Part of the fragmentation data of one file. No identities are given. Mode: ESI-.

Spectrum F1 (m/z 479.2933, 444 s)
>50%: 479.293

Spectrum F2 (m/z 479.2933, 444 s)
>50%: 479.293

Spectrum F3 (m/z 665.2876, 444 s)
>50%: 665.288

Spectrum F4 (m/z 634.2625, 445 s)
>50%: 588.257
10-50%: 532.194, 533.201, 634.262
<10%: 202.079, 518.177, 530.178, 545.202, 589.260, 590.272

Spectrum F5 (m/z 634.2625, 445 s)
>50%: 588.257
10-50%: 532.194, 533.202, 634.262
<10%: 202.079, 589.260

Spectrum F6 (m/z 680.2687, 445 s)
>50%: 506.179, 565.192, 634.263
10-50%: 202.079

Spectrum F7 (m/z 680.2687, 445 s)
>50%: 506.179, 565.193, 634.263

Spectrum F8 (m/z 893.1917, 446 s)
>50%: 893.192

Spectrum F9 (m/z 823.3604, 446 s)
>50%: 823.360

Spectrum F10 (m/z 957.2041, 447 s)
>50%: 957.205

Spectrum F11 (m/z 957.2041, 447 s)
>50%: 957.205

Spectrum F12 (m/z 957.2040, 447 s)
>50%: 957.204

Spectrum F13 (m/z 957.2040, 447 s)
>50%: 957.204
<10%: 172.991

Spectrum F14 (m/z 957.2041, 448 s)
>50%: 957.203

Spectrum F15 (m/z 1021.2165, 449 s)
>50%: 1021.217

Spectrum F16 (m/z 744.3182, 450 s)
>50%: 744.318

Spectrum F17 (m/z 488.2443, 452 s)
>50%: 488.244

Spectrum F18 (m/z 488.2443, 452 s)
>50%: 488.245

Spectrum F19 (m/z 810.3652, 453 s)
>50%: 810.365

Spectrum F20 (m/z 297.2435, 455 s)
>50%: 297.244
10-50%: 253.254

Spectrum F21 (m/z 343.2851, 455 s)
>50%: 343.285

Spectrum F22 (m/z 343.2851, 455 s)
>50%: 343.285
10-50%: 72.993

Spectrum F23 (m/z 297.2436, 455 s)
>50%: 297.244

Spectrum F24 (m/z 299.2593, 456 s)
>50%: 299.259
<10%: 297.261

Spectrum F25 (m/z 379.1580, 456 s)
>50%: 379.158
10-50%: 196.976, 279.233
<10%: 188.986, 192.981, 198.972, 280.236, 281.240, 311.169, 377.164

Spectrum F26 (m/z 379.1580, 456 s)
>50%: 379.158
10-50%: 99.926, 116.929
<10%: 100.934, 115.921, 202.079, 203.082, 335.168, 361.146, 367.158, 375.127

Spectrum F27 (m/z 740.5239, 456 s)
>50%: 740.524

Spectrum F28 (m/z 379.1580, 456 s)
>50%: 379.158
10-50%: 99.926, 116.929
<10%: 100.933, 115.921, 202.079, 203.083, 317.157, 335.168, 361.146, 367.158, 375.127

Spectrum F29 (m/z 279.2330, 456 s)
>50%: 279.233
<10%: 202.079

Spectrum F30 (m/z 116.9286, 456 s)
>50%: 116.929
10-50%: 73.029

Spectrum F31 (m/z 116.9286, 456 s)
>50%: 116.929
10-50%: 73.030

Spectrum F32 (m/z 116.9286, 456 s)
>50%: 116.929
10-50%: 73.030

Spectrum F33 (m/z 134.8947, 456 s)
>50%: 134.895
10-50%: 134.867
<10%: 135.043

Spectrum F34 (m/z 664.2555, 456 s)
>50%: 664.255

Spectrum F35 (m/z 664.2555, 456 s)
>50%: 177.019, 240.066, 595.184
10-50%: 175.076, 203.071, 241.074, 309.113, 325.108, 577.173

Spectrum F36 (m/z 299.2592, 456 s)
>50%: 299.259
10-50%: 59.014

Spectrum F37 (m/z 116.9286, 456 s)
>50%: 116.929
<10%: 73.029, 99.926

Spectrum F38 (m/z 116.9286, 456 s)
>50%: 116.929
10-50%: 73.029

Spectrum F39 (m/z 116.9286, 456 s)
>50%: 116.929
10-50%: 73.030

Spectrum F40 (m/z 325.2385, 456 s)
>50%: 325.239

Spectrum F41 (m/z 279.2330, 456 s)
>50%: 279.233
<10%: 202.079

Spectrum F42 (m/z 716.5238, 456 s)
>50%: 716.524

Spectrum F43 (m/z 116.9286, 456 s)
>50%: 116.929
<10%: 73.030, 99.926

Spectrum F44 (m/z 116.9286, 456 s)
>50%: 116.929
10-50%: 73.030
<10%: 99.926

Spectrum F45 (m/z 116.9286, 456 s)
>50%: 116.929
10-50%: 73.030
<10%: 99.926

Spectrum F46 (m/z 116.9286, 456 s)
>50%: 116.929
10-50%: 73.029

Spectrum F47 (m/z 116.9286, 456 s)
>50%: 116.929
10-50%: 73.030

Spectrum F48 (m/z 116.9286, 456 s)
>50%: 116.929
10-50%: 73.030

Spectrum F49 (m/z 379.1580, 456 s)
>50%: 379.158
10-50%: 99.926, 116.929
<10%: 115.921, 202.079

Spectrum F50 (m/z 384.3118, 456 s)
>50%: 384.312

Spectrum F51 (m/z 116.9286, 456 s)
>50%: 116.929
<10%: 73.030, 99.926

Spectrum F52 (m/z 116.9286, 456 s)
>50%: 116.929
10-50%: 73.030

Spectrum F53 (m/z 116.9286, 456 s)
>50%: 116.929
10-50%: 73.030

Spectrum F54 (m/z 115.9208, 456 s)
>50%: 115.921
<10%: 99.926

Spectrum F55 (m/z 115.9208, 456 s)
>50%: 115.921

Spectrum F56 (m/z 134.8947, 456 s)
>50%: 134.895
<10%: 134.868, 134.916, 134.922

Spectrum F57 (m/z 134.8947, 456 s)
>50%: 134.895
<10%: 134.866, 135.043

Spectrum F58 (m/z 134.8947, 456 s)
>50%: 134.895
10-50%: 134.867
<10%: 135.042

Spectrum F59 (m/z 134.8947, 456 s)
>50%: 134.895
10-50%: 134.866
<10%: 135.042

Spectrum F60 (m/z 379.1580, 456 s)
>50%: 99.926, 116.929, 379.158
10-50%: 100.934, 115.921
<10%: 84.939, 202.079, 375.125

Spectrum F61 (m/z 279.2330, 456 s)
>50%: 279.233
<10%: 202.079

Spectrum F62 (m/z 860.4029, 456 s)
>50%: 175.028, 176.036, 353.127
10-50%: 352.120, 422.198
<10%: 147.033, 148.041, 175.077, 202.079, 241.051, 244.098, 284.057, 309.113, 310.073, 351.124, 354.131, 722.262, 773.285

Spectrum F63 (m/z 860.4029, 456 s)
>50%: 175.028, 176.036, 353.127, 422.198
10-50%: 352.120

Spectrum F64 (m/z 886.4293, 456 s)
>50%: 886.429

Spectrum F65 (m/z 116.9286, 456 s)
>50%: 116.929
10-50%: 73.030

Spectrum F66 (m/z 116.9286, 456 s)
>50%: 116.929
10-50%: 73.030

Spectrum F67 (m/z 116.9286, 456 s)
>50%: 116.929
10-50%: 73.029

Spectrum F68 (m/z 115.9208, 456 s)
>50%: 115.921

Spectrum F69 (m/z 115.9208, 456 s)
>50%: 115.921
<10%: 113.926

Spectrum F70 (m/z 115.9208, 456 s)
>50%: 115.921
<10%: 71.014, 99.926

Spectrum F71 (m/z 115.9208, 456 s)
>50%: 115.921

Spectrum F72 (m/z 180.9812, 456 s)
>50%: 180.981
10-50%: 172.991, 176.986

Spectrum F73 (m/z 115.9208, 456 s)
>50%: 115.921
<10%: 99.926

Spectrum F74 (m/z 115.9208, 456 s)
>50%: 115.921
